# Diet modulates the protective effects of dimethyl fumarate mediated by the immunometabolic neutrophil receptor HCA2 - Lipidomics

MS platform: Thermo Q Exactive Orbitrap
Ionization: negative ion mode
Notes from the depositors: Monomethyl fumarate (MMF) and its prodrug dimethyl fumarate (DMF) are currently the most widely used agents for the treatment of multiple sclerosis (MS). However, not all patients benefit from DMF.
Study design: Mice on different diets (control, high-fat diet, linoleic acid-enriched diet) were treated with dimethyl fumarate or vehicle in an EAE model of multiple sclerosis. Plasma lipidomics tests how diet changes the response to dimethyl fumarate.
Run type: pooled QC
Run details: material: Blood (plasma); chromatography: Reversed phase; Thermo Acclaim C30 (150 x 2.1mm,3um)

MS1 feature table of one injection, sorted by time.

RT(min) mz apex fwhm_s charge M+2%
10.31 1800.146 3.4e5 17 - -
10.31 1647.180 2.6e5 17 1 -
10.31 2541.740 2.2e5 14 1 59
10.31 854.678 1.5e5 17 - -
10.31 1698.134 9.9e4 14 - -
10.37 868.564 7.2e5 15 - -
10.37 1082.556 5.5e5 21 - -
10.37 1721.162 5.2e5 14 - -
10.37 955.555 4.8e5 11 - -
10.37 2446.740 4.7e5 11 1 75
10.37 1611.190 4.7e5 21 - -
10.37 1678.175 4.4e5 21 1 -
10.37 1746.163 4.0e5 11 1 -
10.37 2513.724 3.1e5 11 1 -
10.37 1789.138 2.4e5 24 - -
10.37 2422.741 2.2e5 18 - -
10.37 1558.110 2.1e5 18 - -
10.37 2583.718 1.9e5 14 - -
10.37 2516.725 1.8e5 18 - -
10.37 1572.154 1.6e5 32 - -
10.37 2557.708 1.3e5 18 - -
10.37 2492.721 1.1e5 18 - -
10.43 864.613 7.8e5 19 1 -
10.43 728.561 7.3e5 19 - -
10.43 773.535 6.9e5 26 - -
10.43 836.583 6.8e5 27 - -
10.43 801.615 6.6e5 12 - -
10.43 2372.724 5.0e5 18 - -
10.43 1562.136 4.4e5 19 1 -
10.43 2472.752 4.4e5 15 1 -
10.43 1656.142 3.4e5 11 - -
10.43 1709.162 2.8e5 22 - -
10.43 1008.544 2.3e5 25 - -
10.43 1599.172 1.6e5 45 - -
10.43 1684.150 1.6e5 18 - -
10.43 2480.726 1.1e5 18 - -
10.50 1584.121 8.1e5 19 1 57
10.50 1607.128 7.4e5 16 - -
10.50 1536.180 6.7e5 16 - -
10.50 2465.720 3.7e5 25 1 -
10.50 2347.721 3.0e5 19 1 -
10.50 2365.699 2.9e5 18 1 -
10.50 2416.718 1.4e5 22 - -
10.56 848.603 7.8e5 18 1 -
10.56 866.591 7.7e5 18 - -
10.56 1578.164 6.7e5 18 1 -
10.56 1554.123 6.5e5 14 1 66
10.56 1647.148 5.7e5 15 1 -
10.56 258.309 4.8e5 14 - -
10.56 281.248 4.2e5 14 - -
10.56 728.524 3.8e5 11 - -
10.56 1603.166 2.9e5 33 1 -
10.56 1646.168 2.8e5 39 - -
10.56 673.481 2.7e5 14 - -
10.56 1103.573 1.7e5 14 - -
10.63 2459.693 5.1e5 18 1 -
10.63 804.700 4.8e5 14 - -
10.63 886.581 4.8e5 14 - -
10.63 822.567 2.6e5 14 - -
10.63 2341.715 2.4e5 14 - -
10.63 1484.105 2.2e5 14 - -
10.63 1052.754 2.0e5 14 - -
10.63 2406.717 2.0e5 15 1 -
10.63 438.098 2.0e5 59 - -
10.69 740.525 6.3e5 22 - -
10.69 1726.142 4.9e5 10 - -
10.69 1581.143 2.7e5 14 1 -
10.69 1769.115 2.4e5 18 - -
10.73 2441.722 6.6e5 21 1 -
10.73 2467.735 4.4e5 29 1 -
10.73 487.379 4.0e5 10 - -
10.73 820.564 3.0e5 21 - -
10.73 1628.183 2.3e5 24 - -
10.79 2491.739 8.0e5 15 1 -
10.79 808.551 4.3e5 14 1 -
10.79 2560.725 2.9e5 15 - -
10.79 1572.032 2.4e5 15 2 -
10.79 821.597 1.6e5 25 - -
10.85 871.577 7.6e5 18 - -
10.85 898.619 7.2e5 15 1 -
10.85 795.517 5.6e5 12 1 -
10.85 1679.209 5.1e5 12 - -
10.85 1600.129 4.8e5 11 1 -
10.85 1610.136 4.7e5 15 1 -
10.85 274.981 3.7e5 12 - -
10.85 847.563 3.5e5 12 - -
10.85 2464.747 3.1e5 14 1 -
10.85 1649.196 3.0e5 12 - -
10.85 275.092 2.8e5 12 - -
10.85 741.591 2.4e5 12 - -
10.85 274.869 2.3e5 12 - -
10.85 896.604 2.1e5 12 - -
10.85 1102.774 1.2e5 15 - -
10.89 936.598 4.8e5 18 1 -
10.89 1654.156 4.8e5 12 1 94
10.89 2500.782 4.1e5 12 1 -
10.89 1000.519 3.0e5 14 1 -
10.89 1681.187 2.3e5 14 - -
10.89 1153.587 2.2e5 12 - -
10.89 984.552 1.9e5 15 - -
10.89 968.575 1.5e5 11 - -
10.89 282.534 9.5e4 12 - -
10.92 864.612 8.0e5 18 1 -
10.92 2610.739 7.2e5 14 - -
10.92 2517.753 4.7e5 18 1 -
10.92 700.529 2.9e5 21 - -
10.92 1812.123 1.8e5 14 - -
10.99 1058.554 4.8e5 9 - -
10.99 1758.186 2.8e5 18 - -
10.99 2585.734 2.0e5 18 1 -
10.99 1794.134 1.2e5 21 - -
11.03 2483.744 7.0e5 9 1 73
11.03 1700.176 6.1e5 9 1 -
11.03 2563.740 4.7e5 15 - -
11.03 840.610 4.3e5 21 - -
11.03 1778.163 4.3e5 10 - -
11.08 2458.734 7.3e5 13 1 -
11.08 2376.751 6.6e5 21 1 32
11.08 859.615 5.5e5 28 - -
11.08 1639.236 3.7e5 15 - -
11.08 1655.205 2.3e5 19 - -
11.14 267.092 7.6e5 15 - -
11.14 1606.157 7.0e5 22 1 71
11.14 266.869 6.4e5 12 3 -
11.14 847.584 6.4e5 29 1 -
11.14 584.526 4.9e5 12 - -
11.14 1633.190 4.5e5 12 1 -
11.14 774.548 4.2e5 12 - -
11.14 404.298 3.7e5 12 - -
11.14 976.527 3.3e5 22 - -
11.14 404.047 3.2e5 12 2 -
11.14 279.233 3.1e5 15 - -
11.14 266.972 2.8e5 15 - -
11.14 2415.781 2.7e5 15 1 98
11.14 699.496 2.5e5 12 - -
11.14 912.531 2.2e5 16 - -
11.14 267.314 1.5e5 12 - -
11.20 829.961 5.9e5 19 2 -
11.20 267.084 2.4e5 15 - -
11.20 2445.754 1.5e5 22 - -
11.20 1746.148 1.5e5 19 1 -
11.20 274.534 1.5e5 19 - -
11.20 2487.752 1.4e5 19 - -
11.20 274.646 1.1e5 12 - -
11.25 912.594 5.7e5 33 - -
11.25 960.550 3.2e5 26 - -
11.25 1528.129 2.7e5 22 - -
11.25 2391.750 2.5e5 29 1 -
11.29 862.597 7.8e5 19 - -
11.29 850.563 5.8e5 16 - -
11.29 838.557 3.0e5 33 - -
11.29 758.537 3.0e5 13 - -
11.29 793.556 2.9e5 16 - -
11.29 736.527 2.7e5 12 - -
11.29 1604.182 1.8e5 16 1 -
11.35 2537.737 7.8e5 19 1 90
11.35 1649.159 7.7e5 14 1 41
11.35 2475.694 3.6e5 10 - -
11.35 2408.722 2.9e5 13 - -
11.35 2435.755 2.2e5 13 - -
11.35 879.596 2.0e5 30 - -
11.35 1702.164 1.3e5 14 - -
11.40 931.553 5.8e5 17 1 -
11.40 902.517 5.2e5 14 1 -
11.40 1688.096 4.7e5 14 1 64
11.40 2605.727 2.7e5 20 1 -
11.40 1757.092 2.5e5 14 - -
11.40 1718.149 2.5e5 14 - -
11.40 970.506 2.4e5 14 - -
11.40 1659.165 1.9e5 17 - -
11.40 1776.162 1.9e5 24 1 -
11.40 2673.723 1.5e5 14 1 96
11.40 2562.737 1.4e5 17 - -
11.40 784.554 1.3e5 14 - -
11.40 914.555 1.0e5 14 - -
11.40 1481.896 8.5e4 17 - -
11.40 853.580 7.1e4 14 - -
11.46 1888.134 3.9e5 20 1 65
11.46 888.551 3.5e5 14 - -
11.46 1595.145 2.9e5 14 - -
11.46 956.540 2.6e5 14 - -
11.46 980.586 2.3e5 20 1 -
11.46 890.552 1.7e5 14 - -
11.46 915.570 1.7e5 48 - -
11.46 1742.140 1.6e5 17 1 -
11.46 793.623 1.6e5 14 - -
11.46 1028.539 1.3e5 17 - -
11.46 1769.149 1.2e5 17 1 -
11.46 1726.145 1.1e5 17 - -
11.46 1810.118 1.1e5 14 - -
11.46 1835.170 7.3e4 14 - -
11.52 1170.533 4.7e5 11 - -
11.52 876.538 4.4e5 14 - -
11.52 1956.123 2.5e5 14 1 60
11.52 990.573 2.4e5 17 - -
11.52 872.564 2.1e5 20 - -
11.52 1026.534 1.2e5 21 - -
11.52 1096.526 1.1e5 17 - -
11.52 1844.149 1.0e5 24 1 -
11.52 1878.113 7.9e4 14 - -
11.52 315.042 7.3e4 17 - -
11.58 762.567 7.4e5 21 1 -
11.58 792.580 5.5e5 17 1 -
11.58 879.662 4.7e5 13 - -
11.58 789.615 4.1e5 13 1 -
11.58 1618.943 2.5e5 13 1 -
11.58 780.594 2.4e5 13 - -
11.58 702.546 1.4e5 24 - -
11.58 1626.207 1.2e5 33 - -
11.63 878.516 6.9e5 13 1 74
11.63 1528.133 5.7e5 13 1 -
11.63 1646.133 4.8e5 10 1 51
11.63 814.599 4.3e5 20 1 -
11.63 946.503 4.2e5 13 - -
11.63 1802.177 4.2e5 14 1 -
11.63 1152.560 3.3e5 26 1 -
11.63 1870.168 2.4e5 14 1 -
11.63 1939.157 1.6e5 20 - -
11.63 1220.547 1.5e5 29 - -
11.63 760.550 8.8e4 20 - -
11.69 1554.148 8.0e5 14 1 51
11.69 894.623 7.4e5 17 1 17
11.69 1084.572 6.7e5 26 1 22
11.69 1784.206 6.6e5 14 1 88
11.69 1734.190 6.4e5 17 1 -
11.69 361.164 4.7e5 128 1 -
11.69 870.580 4.6e5 17 1 -
11.69 1852.191 4.1e5 14 1 -
11.69 1622.132 4.1e5 14 1 44
11.69 1654.210 3.5e5 10 - -
11.69 897.599 2.4e5 20 - -
11.69 962.611 2.3e5 20 1 -
11.69 1676.225 1.8e5 14 1 -
11.69 1920.175 1.7e5 14 1 -
11.69 1846.164 1.7e5 43 - -
11.69 938.566 1.6e5 20 - -
11.69 1855.202 1.5e5 17 - -
11.69 728.562 1.4e5 14 - -
11.69 1006.553 1.2e5 20 - -
11.69 1848.165 1.2e5 38 - -
11.69 1652.220 1.0e5 20 1 -
11.69 1744.217 1.0e5 17 - -
11.69 1724.205 1.0e5 29 1 -
11.69 1098.585 7.9e4 17 - -
11.74 1828.190 8.0e5 17 1 66
11.74 758.572 6.9e5 20 1 -
11.74 1472.884 5.0e5 14 1 -
11.74 2503.811 4.3e5 14 1 106
11.74 871.626 4.2e5 29 1 -
11.74 886.581 3.9e5 23 - -
11.74 1630.205 3.8e5 17 1 73
11.74 2571.799 3.7e5 14 1 -
11.74 913.582 3.7e5 14 - -
11.74 980.676 3.7e5 14 - -
11.74 1896.177 3.6e5 20 1 66
11.74 762.511 3.5e5 14 - -
11.74 2479.811 3.2e5 14 1 -
11.74 800.563 3.0e5 14 1 -
11.74 1712.191 2.8e5 29 - -
11.74 1778.175 2.5e5 43 1 -
11.74 2664.785 2.3e5 14 1 -
11.74 1698.191 2.0e5 20 1 69
11.74 2546.791 2.0e5 14 1 -
11.74 2639.784 1.9e5 17 1 -
11.74 1656.220 1.9e5 23 - -
11.74 2595.798 1.8e5 14 1 -
11.74 788.547 1.8e5 14 - -
11.74 2454.800 1.6e5 14 - -
11.74 2614.778 1.6e5 14 1 -
11.74 900.635 1.4e5 17 - -
11.74 940.561 1.4e5 27 - -
11.74 2589.771 1.3e5 23 1 -
11.74 2521.783 1.3e5 17 - -
11.74 1726.181 1.2e5 26 - -
11.74 2731.750 1.0e5 17 - -
11.74 2658.759 9.6e4 26 - -
11.81 1804.190 7.6e5 23 1 61
11.81 846.580 6.5e5 26 - -
11.81 1586.152 5.2e5 17 1 62
11.81 938.612 3.0e5 33 1 -
11.81 1611.156 3.0e5 10 - -
11.81 873.602 2.7e5 23 1 -
11.81 2708.768 1.7e5 17 1 -
11.81 1658.194 1.6e5 16 1 -
11.81 1002.539 1.4e5 23 1 -
11.81 916.570 1.4e5 22 - -
11.81 2685.770 1.2e5 17 - -
11.81 1728.171 1.2e5 46 - -
11.81 849.585 1.1e5 23 - -
11.81 2033.151 1.1e5 26 - -
11.81 1766.179 1.1e5 40 1 -
11.81 2523.784 1.0e5 16 - -
11.81 986.568 1.0e5 19 - -
11.81 2752.754 1.0e5 17 - -
11.81 1008.555 9.6e4 20 - -
11.81 1054.556 9.4e4 26 - -
11.81 932.602 9.2e4 20 - -
11.81 2775.741 8.3e4 20 1 -
11.81 1600.186 8.1e4 14 - -
11.81 2682.754 7.5e4 20 1 -
11.86 841.647 6.2e5 14 1 -
11.86 1872.176 3.9e5 26 1 68
11.86 910.520 3.3e5 14 1 -
11.86 1940.165 2.1e5 26 1 -
11.86 978.508 1.8e5 16 - -
11.86 1964.167 1.7e5 23 1 82
11.86 954.569 1.7e5 30 1 -
11.86 835.608 1.4e5 16 - -
11.86 438.099 1.4e5 29 - -
11.86 1794.168 1.2e5 26 1 -
11.86 1070.529 1.1e5 25 - -
11.86 1651.217 1.1e5 20 - -
11.86 1022.554 1.0e5 16 - -
11.86 1864.149 9.1e4 21 - -
11.86 1265.982 8.1e4 33 - -
11.92 704.562 6.4e5 19 1 -
11.92 1576.191 2.2e5 19 1 45
11.92 982.555 2.0e5 26 1 46
11.92 878.555 1.7e5 12 - -
11.92 906.586 1.7e5 15 1 -
11.92 1780.178 1.6e5 36 1 -
11.92 1847.167 1.5e5 45 - -
11.92 1713.188 1.4e5 38 1 -
11.92 2008.154 1.3e5 19 1 78
11.92 853.581 1.1e5 15 - -
11.92 1914.149 9.8e4 41 1 -
11.92 1076.542 6.8e4 21 - -
11.97 1128.560 6.9e5 30 1 16
11.97 1602.205 3.2e5 19 1 42
11.97 827.567 2.6e5 19 - -
11.97 850.645 2.6e5 12 - -
11.97 1807.191 2.1e5 28 1 -
11.97 832.571 1.5e5 12 - -
11.97 1672.200 1.5e5 12 - -
11.97 1646.193 1.2e5 15 - -
11.97 1077.562 1.0e5 21 - -
11.97 990.571 9.1e4 26 - -
11.97 1930.142 6.6e4 19 - -
11.97 1190.534 6.2e4 20 - -
11.97 892.645 5.9e4 12 - -
11.97 1797.152 5.7e4 12 - -
11.97 1957.140 5.0e4 14 - -
12.02 1466.876 8.1e5 16 1 35
12.02 908.640 2.1e5 21 1 -
12.02 1050.543 1.8e5 22 1 -
12.02 1102.543 1.7e5 26 1 -
12.02 815.633 1.6e5 12 - -
12.02 1942.167 1.6e5 28 1 -
12.02 1680.224 1.5e5 31 1 -
12.02 1074.589 1.4e5 25 - -
12.02 1740.188 1.4e5 11 - -
12.02 1748.212 1.3e5 14 1 -
12.02 1142.579 1.2e5 18 1 -
12.02 968.543 8.6e4 14 - -
12.02 1818.203 8.4e4 12 - -
12.02 837.585 8.1e4 21 - -
12.02 1884.186 7.3e4 16 - -
12.02 2076.141 7.0e4 15 1 91
12.02 781.573 6.2e4 16 - -
12.02 1042.560 5.3e4 20 - -
12.07 936.598 6.4e5 18 1 -
12.07 752.563 5.0e5 12 1 13
12.07 1196.548 4.3e5 21 1 -
12.07 808.587 3.6e5 16 1 -
12.07 1004.586 3.6e5 18 1 -
12.07 859.589 2.5e5 17 1 -
12.07 674.516 1.5e5 12 - -
12.07 1332.523 1.4e5 20 1 -
12.07 1140.564 1.3e5 15 1 -
12.07 1118.529 1.2e5 23 1 56
12.07 1415.867 9.9e4 8 - -
12.07 1534.864 9.1e4 10 1 -
12.07 1886.178 8.2e4 14 - -
12.07 1210.566 8.1e4 17 - -
12.07 1254.507 7.4e4 15 - -
12.07 1145.554 7.4e4 20 - -
12.07 844.652 6.3e4 10 - -
12.07 1126.545 4.9e4 12 - -
12.07 1024.525 4.2e4 17 - -
12.11 926.572 3.1e5 23 1 24
12.11 994.559 2.5e5 20 1 24
12.11 1264.534 2.4e5 23 1 -
12.11 1072.574 2.2e5 15 1 -
12.11 1062.546 1.6e5 17 1 30
12.11 786.614 1.0e5 12 - -
12.11 740.608 1.0e5 12 - -
12.11 1208.553 9.8e4 15 - -
12.11 1170.530 9.6e4 23 1 -
12.11 1400.511 8.9e4 14 1 -
12.11 871.659 6.8e4 9 - -
12.11 1058.560 6.0e4 20 - -
12.11 956.537 5.0e4 14 - -
12.11 1008.539 4.9e4 14 - -
12.11 1346.541 4.1e4 11 - -
12.15 860.546 3.4e5 14 1 19
12.15 928.534 1.7e5 11 1 -
12.15 996.521 1.4e5 11 1 -
12.15 772.634 1.2e5 11 1 -
12.15 818.633 1.1e5 11 1 -
12.15 521.496 9.1e4 11 - -
